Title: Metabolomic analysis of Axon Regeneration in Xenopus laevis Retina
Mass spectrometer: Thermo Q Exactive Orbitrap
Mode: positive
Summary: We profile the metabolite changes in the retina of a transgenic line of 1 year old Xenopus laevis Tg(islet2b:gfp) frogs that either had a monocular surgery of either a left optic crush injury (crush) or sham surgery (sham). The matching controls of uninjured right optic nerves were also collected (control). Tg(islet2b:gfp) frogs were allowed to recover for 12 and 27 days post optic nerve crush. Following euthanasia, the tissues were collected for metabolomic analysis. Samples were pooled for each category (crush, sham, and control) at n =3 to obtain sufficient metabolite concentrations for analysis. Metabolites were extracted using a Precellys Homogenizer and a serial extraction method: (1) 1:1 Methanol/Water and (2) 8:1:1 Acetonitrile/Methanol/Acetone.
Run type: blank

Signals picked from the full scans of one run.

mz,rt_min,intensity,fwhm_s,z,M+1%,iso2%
94.0454,0.07,3.0e8,5,-,-,-
94.0454,0.11,2.8e8,4,-,-,-
95.0442,0.11,3.8e7,8,-,-,-
131.5335,0.11,3.6e7,8,-,-,-
83.0609,0.13,1.3e8,10,-,-,-
68.4955,0.13,2.3e6,5,-,-,-
94.0454,0.17,4.9e8,5,1,1,-
109.5218,0.17,4.1e8,11,-,-,-
94.5466,0.17,9.6e7,5,-,-,-
95.0442,0.17,7.0e7,8,-,-,-
165.0507,0.17,4.8e7,13,-,-,-
73.5323,0.17,3.1e7,10,-,-,-
111.0204,0.17,3.0e7,8,-,-,-
107.9671,0.17,3.8e6,6,-,-,-
154.9770,0.17,2.9e6,8,-,-,-
94.0455,0.21,3.7e8,14,1,1,-
105.0426,0.21,9.2e7,9,-,-,-
101.0713,0.24,4.0e7,15,-,-,-
110.0235,0.26,2.9e7,11,-,-,-
154.9770,0.28,2.4e6,8,-,-,-
114.5585,0.30,1.1e8,11,-,-,-
130.0348,0.30,6.2e7,9,-,-,-
115.5573,0.30,1.9e7,32,-,-,-
74.5311,0.30,2.2e6,6,-,-,-
109.5218,0.32,2.7e8,5,-,-,-
83.0609,0.32,1.8e8,18,-,-,-
95.0442,0.32,3.6e7,4,-,-,-
73.5323,0.32,1.9e7,19,-,-,-
111.0204,0.32,1.2e7,9,-,-,-
132.0032,0.36,1.9e6,5,-,-,-
333.3339,0.36,1.2e6,28,-,-,-
130.0348,0.40,6.2e7,15,-,-,-
94.5460,0.40,2.6e7,6,-,-,-
74.5311,0.40,2.2e6,18,-,-,-
105.0426,0.43,9.3e7,13,-,-,-
144.9820,0.43,8.9e7,8,-,-,-
279.0929,0.43,7.5e7,33,-,-,-
146.9802,0.43,4.1e7,8,-,-,-
165.0508,0.43,4.0e7,15,-,-,-
293.0464,0.43,1.4e6,32,-,-,-
